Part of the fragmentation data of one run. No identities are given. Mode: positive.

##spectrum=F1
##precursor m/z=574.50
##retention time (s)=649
|mass|I [%]|
|-----|-----|
|343.1648|25|
|344.1698|22|
|345.1791|40|
|346.1797|9|
|414.3030|10|
|454.2943|8|
|469.2586|8|
|470.2655|100|
|471.2692|29|
|472.2737|9|
|551.2266|11|
|552.3269|9|
|553.2411|13|
|554.2748|8|
|555.2604|17|
|557.2496|10|
|558.3224|14|
|559.2249|10|
|561.3536|10|
|562.3159|9|
|563.2546|12|
|564.3645|8|
|565.2688|9|
|568.2481|11|
|569.2798|14|
|569.3696|12|
|569.8785|8|
|570.3043|11|
END

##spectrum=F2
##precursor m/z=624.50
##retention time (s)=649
|mass|I [%]|
|-----|-----|
|321.2601|4|
|339.2704|11|
|355.0736|7|
|356.0679|3|
|412.2825|3|
|414.3007|100|
|415.3052|31|
|416.3091|8|
|430.2946|4|
|432.3112|47|
|433.3143|14|
|448.3037|4|
|450.3219|21|
|451.3223|8|
|472.3040|11|
|590.3305|11|
|591.3406|5|
|608.3367|14|
|609.3007|6|
|609.3505|4|
|610.1860|14|
|611.1852|9|
|612.1837|6|
|612.3792|4|
|613.1935|5|
|615.3107|4|
|617.3329|5|
|620.3352|3|
END

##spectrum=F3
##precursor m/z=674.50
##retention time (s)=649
|mass|I [%]|
|-----|-----|
|204.0853|13|
|412.2849|16|
|413.2845|5|
|430.2960|27|
|431.2977|12|
|448.3072|28|
|449.3082|9|
|464.2825|10|
|465.2950|5|
|466.3146|14|
|467.3230|5|
|488.2767|16|
|489.2838|7|
|504.2753|5|
|642.3511|21|
|643.3548|7|
|651.3193|8|
|653.2995|9|
|653.3979|7|
|654.3679|5|
|657.3216|7|
|659.3761|8|
|664.3116|100|
|665.3177|43|
|666.3087|23|
|667.3127|11|
|669.3218|8|
|670.3144|6|
END

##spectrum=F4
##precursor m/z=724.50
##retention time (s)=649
|mass|I [%]|
|-----|-----|
|480.2809|49|
|481.2845|18|
|498.2922|28|
|516.3008|18|
|526.2372|19|
|702.2715|100|
|703.2752|76|
|704.2750|23|
|705.2583|18|
|706.2927|29|
|707.2526|18|
|707.3220|22|
|708.2761|32|
|708.4624|28|
|709.3416|51|
|711.3225|55|
|712.2963|19|
|713.3437|39|
|714.3221|40|
|715.3160|52|
|717.3599|41|
|718.2631|24|
|718.4061|20|
|719.3184|36|
|720.2787|36|
|720.4119|27|
|721.2567|25|
|721.3386|27|
END

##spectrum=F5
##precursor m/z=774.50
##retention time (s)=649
|mass|I [%]|
|-----|-----|
|752.2569|56|
|753.3593|70|
|754.3962|45|
|755.3658|75|
|757.3634|65|
|758.2325|64|
|758.3914|38|
|759.2346|55|
|759.3694|51|
|760.4175|65|
|761.3438|47|
|761.4213|31|
|763.2878|37|
|764.3571|33|
|764.4125|41|
|765.2902|46|
|765.3947|47|
|766.3745|47|
|767.3472|44|
|768.3232|31|
|768.4329|30|
|768.4985|80|
|769.1828|31|
|769.3558|100|
|770.2996|40|
|771.3918|40|
|772.2848|40|
|772.3793|40|
END

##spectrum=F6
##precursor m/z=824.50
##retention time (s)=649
|mass|I [%]|
|-----|-----|
|801.2145|50|
|801.4220|52|
|802.2080|38|
|802.3827|50|
|803.2896|88|
|803.3557|84|
|804.4335|59|
|806.4245|54|
|808.3163|59|
|808.4698|38|
|809.3682|81|
|810.4053|54|
|811.2959|52|
|811.3980|42|
|813.3820|100|
|814.4118|40|
|815.3301|73|
|816.4782|81|
|817.4139|89|
|819.1544|62|
|819.3643|54|
|820.4141|38|
|822.4021|37|
END

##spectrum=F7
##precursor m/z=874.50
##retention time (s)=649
|mass|I [%]|
|-----|-----|
|782.2162|45|
|851.3386|42|
|852.4584|57|
|853.0121|40|
|853.5320|47|
|854.3672|59|
|855.4398|37|
|856.5623|40|
|857.1306|40|
|857.4088|84|
|858.1833|34|
|858.4398|62|
|859.4438|67|
|860.7285|56|
|860.9147|41|
|861.1453|37|
|861.3256|46|
|861.4427|100|
|861.5038|37|
|862.4208|30|
|862.4749|39|
|864.2087|40|
|864.4862|68|
|865.3513|39|
|866.1241|37|
|866.4550|51|
|870.1771|30|
|872.1362|46|
END

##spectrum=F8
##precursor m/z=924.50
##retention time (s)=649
|mass|I [%]|
|-----|-----|
|900.5259|20|
|901.4021|17|
|901.5396|23|
|903.4747|20|
|904.8307|17|
|905.4690|100|
|906.2384|19|
|906.4521|31|
|907.4695|17|
|907.5382|19|
|908.2855|19|
|909.0622|23|
|909.4359|15|
|909.5674|16|
|910.0687|17|
|910.2241|16|
|911.4016|15|
|911.5148|16|
|912.4659|16|
|912.5466|25|
|913.4597|16|
|914.9133|16|
|915.4553|24|
|916.4221|18|
|918.4965|18|
|919.4722|16|
|921.4846|49|
|922.5590|21|
END

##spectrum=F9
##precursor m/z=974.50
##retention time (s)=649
|mass|I [%]|
|-----|-----|
|950.5139|70|
|951.4960|97|
|952.5151|43|
|953.3732|48|
|954.4689|90|
|956.1014|47|
|957.4286|61|
|957.5327|41|
|960.1180|53|
|960.5657|39|
|961.9526|54|
|962.1590|39|
|964.3555|55|
|964.8499|51|
|965.0815|43|
|965.3719|47|
|965.5228|100|
|966.0698|47|
|966.5210|69|
|967.0372|47|
|968.1178|41|
|968.2888|47|
|969.4401|39|
|970.3555|43|
|970.5277|72|
|971.3502|41|
|971.4334|69|
|972.5995|77|
END

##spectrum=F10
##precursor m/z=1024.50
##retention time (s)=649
|mass|I [%]|
|-----|-----|
|1001.5788|28|
|1002.2094|21|
|1002.4106|21|
|1003.3940|33|
|1004.4886|47|
|1005.4785|41|
|1006.0378|32|
|1006.3380|32|
|1006.9997|20|
|1007.3791|22|
|1007.5270|53|
|1008.5262|23|
|1009.5513|100|
|1010.4284|38|
|1010.5732|34|
|1013.0513|24|
|1013.3906|24|
|1013.8605|20|
|1015.5842|28|
|1015.8311|24|
|1017.4943|29|
|1017.6025|39|
|1019.5872|28|
|1019.6420|23|
|1019.8973|26|
|1020.3935|28|
|1021.4830|31|
|1022.5682|21|
END

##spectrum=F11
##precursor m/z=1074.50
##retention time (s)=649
|mass|I [%]|
|-----|-----|
|1044.8926|18|
|1048.1313|22|
|1050.8840|23|
|1051.0461|29|
|1052.5378|19|
|1053.5649|100|
|1054.5796|52|
|1055.5768|47|
|1056.5505|35|
|1057.1270|22|
|1057.8717|28|
|1057.9258|25|
|1058.1406|22|
|1059.5702|25|
|1060.5775|32|
|1061.7001|27|
|1061.8500|24|
|1062.5724|42|
|1063.1100|21|
|1063.5074|17|
|1065.4869|20|
|1065.6147|27|
|1066.6216|29|
|1068.1575|16|
|1069.2947|19|
|1069.5454|27|
|1070.5901|27|
|1071.4393|33|
END

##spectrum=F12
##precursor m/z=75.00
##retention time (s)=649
|mass|I [%]|
|-----|-----|
|52.0219|2|
|53.0012|11|
|53.0379|11|
|55.0544|7|
|56.0494|7|
|57.0351|6|
|57.0611|3|
|58.0630|2|
|59.0488|100|
|60.0423|6|
|60.0497|2|
|60.0807|8|
|61.0339|29|
|65.0376|6|
|69.0420|25|
|70.0661|7|
|72.0421|4|
|72.0779|7|
|73.0620|4|
END

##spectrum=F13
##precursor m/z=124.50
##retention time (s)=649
|mass|I [%]|
|-----|-----|
|51.0238|5|
|55.0525|9|
|57.0687|7|
|58.0639|50|
|59.0483|36|
|59.0709|15|
|65.0381|26|
|67.0543|7|
|69.0696|5|
|70.0637|18|
|72.0794|18|
|73.0642|25|
|77.0362|10|
|79.0532|13|
|84.9566|5|
|91.0540|9|
|93.0616|14|
|107.0728|8|
|108.0819|9|
|109.0072|6|
|109.0603|9|
|114.0885|9|
|115.0581|5|
|118.0843|100|
|119.0868|10|
|120.0822|9|
|121.0298|20|
|122.0997|16|
END

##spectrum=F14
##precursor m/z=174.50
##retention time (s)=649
|mass|I [%]|
|-----|-----|
|70.0638|23|
|73.0663|41|
|84.9583|24|
|91.0535|32|
|93.0681|31|
|105.0699|24|
|117.0695|25|
|120.0798|25|
|121.1001|23|
|130.0651|24|
|133.0629|30|
|133.0972|20|
|135.0424|33|
|135.1101|29|
|143.1112|21|
|145.0654|19|
|145.0990|20|
|149.0236|100|
|151.0742|23|
|151.1063|33|
|152.0728|30|
|153.0662|26|
|157.0927|40|
|158.0927|24|
|162.1124|62|
|163.0392|19|
|170.0949|21|
|171.1498|28|
END

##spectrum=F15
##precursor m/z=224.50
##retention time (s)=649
|mass|I [%]|
|-----|-----|
|69.0710|8|
|73.0655|9|
|77.0391|11|
|91.0539|12|
|121.0649|8|
|121.1020|9|
|125.0149|39|
|129.0704|10|
|133.0980|9|
|140.9994|7|
|149.0229|56|
|159.0650|22|
|165.0567|12|
|173.0824|8|
|177.0555|12|
|181.0843|8|
|185.1152|11|
|191.1056|8|
|203.0615|100|
|203.1335|12|
|204.0651|24|
|205.1570|52|
|206.1643|15|
|214.0891|12|
|217.1096|16|
|219.1780|14|
|220.1810|27|
|221.1870|9|
END

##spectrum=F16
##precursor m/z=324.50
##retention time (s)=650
|mass|I [%]|
|-----|-----|
|85.0262|13|
|112.8967|11|
|172.0766|10|
|193.0952|10|
|215.1153|100|
|216.1183|18|
|227.1154|10|
|241.0938|9|
|255.1181|16|
|256.1203|8|
|257.0764|9|
|257.2458|12|
|267.1966|11|
|269.1245|14|
|273.1314|15|
|283.1058|10|
|283.1690|9|
|291.1588|11|
|301.1247|39|
|301.2162|10|
|302.1234|11|
|305.0886|12|
|310.2000|46|
|311.2079|9|
|315.1297|45|
|316.1264|14|
|317.1153|13|
|321.1304|10|
END

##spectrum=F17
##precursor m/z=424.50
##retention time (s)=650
|mass|I [%]|
|-----|-----|
|149.0221|5|
|158.0809|5|
|201.1634|5|
|215.1288|14|
|221.0866|5|
|319.2411|5|
|321.2602|10|
|337.2521|8|
|339.2704|21|
|340.2781|5|
|391.2338|7|
|401.1833|12|
|403.1638|13|
|405.1881|5|
|407.1861|6|
|409.1912|7|
|409.2486|7|
|410.2388|6|
|411.2004|5|
|412.2861|16|
|413.2819|10|
|414.3030|100|
|415.1870|7|
|415.3058|39|
|416.2141|5|
|416.3075|8|
|417.1532|19|
|419.1631|5|
END

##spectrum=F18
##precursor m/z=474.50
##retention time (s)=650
|mass|I [%]|
|-----|-----|
|147.0658|27|
|207.0338|22|
|221.0851|36|
|281.0560|22|
|341.0191|98|
|342.0199|28|
|343.0158|20|
|369.1224|31|
|412.2881|35|
|414.3022|26|
|429.0888|51|
|430.0923|19|
|430.2984|34|
|431.0898|19|
|445.1195|100|
|446.1256|45|
|447.1230|31|
|453.2036|20|
|454.2682|23|
|459.1826|24|
|462.1524|21|
|463.2472|27|
|464.2879|22|
|466.3133|33|
|467.3162|23|
|469.2236|19|
|470.2757|25|
|471.2104|27|
END

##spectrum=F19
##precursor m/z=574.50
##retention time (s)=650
|mass|I [%]|
|-----|-----|
|133.0844|10|
|343.1629|34|
|344.1749|20|
|345.1790|38|
|414.2982|14|
|454.2927|10|
|469.2527|10|
|470.2645|100|
|471.2628|29|
|550.3311|8|
|551.2730|8|
|552.2978|7|
|553.2921|7|
|554.2982|10|
|555.2448|10|
|557.3195|9|
|558.3306|14|
|559.2482|7|
|559.3176|7|
|560.3250|13|
|561.2666|7|
|563.2326|13|
|563.3060|8|
|565.2450|20|
|567.2476|11|
|569.3699|9|
|570.2249|12|
|572.3176|7|
END

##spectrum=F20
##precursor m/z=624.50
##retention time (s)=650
|mass|I [%]|
|-----|-----|
|321.2555|3|
|339.2673|10|
|355.0671|9|
|356.0638|4|
|414.2986|100|
|415.3023|37|
|416.3047|9|
|430.2927|5|
|432.3093|54|
|433.3103|22|
|434.3209|3|
|448.3018|4|
|450.3223|30|
|451.3198|10|
|472.3029|8|
|590.3295|15|
|591.3353|7|
|608.3390|17|
|609.2520|3|
|609.3420|9|
|610.1822|18|
|610.3449|4|
|611.1814|10|
|612.1866|7|
|613.1783|4|
|613.3176|5|
|617.3316|4|
|621.2584|4|
END

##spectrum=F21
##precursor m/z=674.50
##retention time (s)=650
|mass|I [%]|
|-----|-----|
|204.0869|14|
|412.2777|11|
|430.2961|23|
|431.2946|6|
|448.3036|33|
|449.3097|11|
|464.2832|10|
|466.3144|19|
|467.3213|7|
|488.2725|12|
|489.2877|6|
|504.2686|7|
|624.3359|6|
|642.3469|22|
|643.3523|10|
|651.3226|7|
|653.3249|14|
|654.3301|8|
|655.2848|6|
|657.3243|6|
|659.3799|10|
|661.2990|6|
|664.3106|100|
|665.3122|55|
|666.3121|18|
|667.3000|11|
|669.3262|7|
|670.3236|8|
END

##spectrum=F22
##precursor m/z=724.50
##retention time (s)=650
|mass|I [%]|
|-----|-----|
|462.2691|25|
|480.2802|28|
|701.2875|18|
|701.3690|30|
|702.2726|100|
|703.2712|45|
|703.3476|19|
|704.2759|40|
|705.3350|17|
|707.3141|36|
|708.2866|37|
|708.4497|18|
|709.2988|36|
|709.3547|33|
|710.3694|18|
|711.3319|34|
|713.3332|54|
|714.3263|49|
|715.3242|65|
|717.3588|26|
|717.4040|17|
|718.2731|29|
|718.3953|22|
|719.2973|51|
|720.2702|27|
|720.4075|19|
|721.2598|19|
|721.3849|18|
END

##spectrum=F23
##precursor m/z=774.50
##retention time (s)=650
|mass|I [%]|
|-----|-----|
|724.2686|48|
|752.2429|34|
|752.3088|39|
|752.4716|36|
|753.3668|45|
|755.3342|72|
|756.3915|51|
|756.8833|39|
|757.3633|70|
|758.2306|87|
|758.3618|42|
|759.2331|73|
|759.3367|42|
|759.4297|33|
|760.2176|54|
|760.4103|42|
|761.2321|34|
|761.4321|48|
|763.4001|48|
|764.4683|38|
|765.3488|41|
|765.4149|38|
|766.4141|38|
|767.3588|100|
|768.3634|33|
|769.3308|44|
|771.3795|74|
|772.3969|80|
END

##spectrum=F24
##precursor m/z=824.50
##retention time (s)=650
|mass|I [%]|
|-----|-----|
|794.0893|37|
|801.3857|65|
|802.4291|37|
|803.3765|77|
|804.4113|48|
|805.3748|47|
|805.8419|37|
|807.4885|48|
|808.3665|42|
|808.4619|50|
|809.3563|58|
|810.3274|57|
|811.3695|59|
|812.5196|50|
|813.3863|95|
|814.1927|49|
|814.4360|72|
|815.3827|54|
|816.1619|43|
|816.3771|45|
|816.4994|41|
|817.4422|100|
|818.4330|48|
|820.4434|41|
|821.4197|55|
|821.4680|41|
|822.4305|42|
|824.4914|47|
END

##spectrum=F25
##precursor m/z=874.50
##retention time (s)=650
|mass|I [%]|
|-----|-----|
|849.2656|47|
|851.3066|41|
|851.4155|87|
|853.2818|72|
|853.3931|50|
|855.3884|100|
|855.7281|48|
|858.1626|52|
|858.4459|61|
|859.4100|52|
|860.3484|50|
|860.4285|74|
|861.1439|48|
|861.3491|43|
|861.4361|94|
|862.4496|81|
|863.4414|55|
|864.4146|61|
|865.3514|63|
|865.4336|79|
|866.4910|68|
|868.4177|57|
|868.5385|57|
|869.4122|44|
|870.3770|44|
|871.4058|57|
|872.4165|84|
END

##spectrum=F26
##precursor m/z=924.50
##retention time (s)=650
|mass|I [%]|
|-----|-----|
|892.8156|61|
|900.3881|78|
|902.4390|72|
|904.3331|68|
|905.4890|100|
|907.0533|59|
|907.3479|57|
|907.4849|81|
|908.5409|57|
|908.8093|60|
|909.2854|55|
|909.4056|55|
|911.3361|75|
|911.4252|53|
|911.5296|68|
|912.2957|83|
|912.5248|98|
|913.4278|98|
|914.1702|56|
|915.3374|53|
|916.1097|64|
|917.4946|86|
|919.4277|62|
|921.4607|56|
|922.0029|54|
|922.3574|52|
|922.4995|99|
|924.5069|73|
END

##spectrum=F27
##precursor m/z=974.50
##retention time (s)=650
|mass|I [%]|
|-----|-----|
|950.5257|62|
|951.4785|59|
|952.4841|29|
|953.3632|52|
|954.4108|37|
|957.0361|41|
|958.3469|33|
|958.6183|27|
|960.2457|55|
|960.3901|33|
|960.5852|32|
|960.8583|33|
|962.8381|41|
|963.4793|43|
|964.0732|28|
|964.3298|39|
|964.4921|36|
|964.5855|46|
|964.9471|27|
|965.3606|39|
|965.4853|35|
|965.5300|67|
|967.5869|27|
|968.8871|83|
|969.4506|61|
|971.4503|59|
|972.5883|100|
|974.4965|30|
END

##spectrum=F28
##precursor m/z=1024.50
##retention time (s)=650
|mass|I [%]|
|-----|-----|
|991.8617|39|
|992.3701|34|
|1000.3856|34|
|1000.5779|43|
|1001.4517|37|
|1002.3894|57|
|1002.8201|33|
|1003.1060|31|
|1005.0123|31|
|1005.3882|34|
|1005.5357|42|
|1007.4825|64|
|1007.9808|30|
|1008.5306|36|
|1009.1927|37|
|1009.5632|100|
|1010.5815|53|
|1011.5543|41|
|1014.5807|28|
|1015.4773|47|
|1016.6450|50|
|1017.4485|39|
|1019.4050|34|
|1020.5027|97|
|1021.1286|28|
|1021.5416|74|
|1022.3677|62|
|1022.5769|34|
END

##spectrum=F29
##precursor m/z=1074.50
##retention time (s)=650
|mass|I [%]|
|-----|-----|
|1033.6927|17|
|1041.1344|29|
|1047.6731|18|
|1051.5109|17|
|1052.0972|27|
|1052.8063|18|
|1052.9983|17|
|1053.3523|27|
|1053.5830|100|
|1054.5383|26|
|1055.3811|30|
|1055.4775|25|
|1055.9596|38|
|1056.1895|24|
|1056.5490|21|
|1058.3385|19|
|1059.5094|34|
|1061.8342|22|
|1061.9452|18|
|1062.0933|18|
|1062.6000|19|
|1063.1588|20|
|1063.5713|33|
|1065.6575|31|
|1066.5004|20|
|1067.5615|25|
|1068.5492|22|
END

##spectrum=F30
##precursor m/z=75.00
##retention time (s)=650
|mass|I [%]|
|-----|-----|
|50.0161|3|
|53.0003|8|
|53.0374|9|
|55.0526|5|
|57.0589|3|
|58.0283|3|
|59.0486|100|
|60.0518|5|
|60.0784|10|
|61.0295|21|
|68.0480|4|
|69.0426|27|
|70.0645|4|
|71.0467|3|
|72.0429|6|
|72.0815|7|
END

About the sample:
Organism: Homo sapiens
Mass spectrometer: TripleTOF 5600+
Study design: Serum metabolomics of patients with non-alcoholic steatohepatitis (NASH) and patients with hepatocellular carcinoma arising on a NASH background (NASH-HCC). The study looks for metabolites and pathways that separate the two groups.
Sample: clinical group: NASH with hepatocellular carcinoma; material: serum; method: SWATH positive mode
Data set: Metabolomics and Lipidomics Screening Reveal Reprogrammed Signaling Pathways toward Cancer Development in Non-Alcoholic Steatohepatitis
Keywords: NASH, HCC, Cancer, Metabolomics
Repository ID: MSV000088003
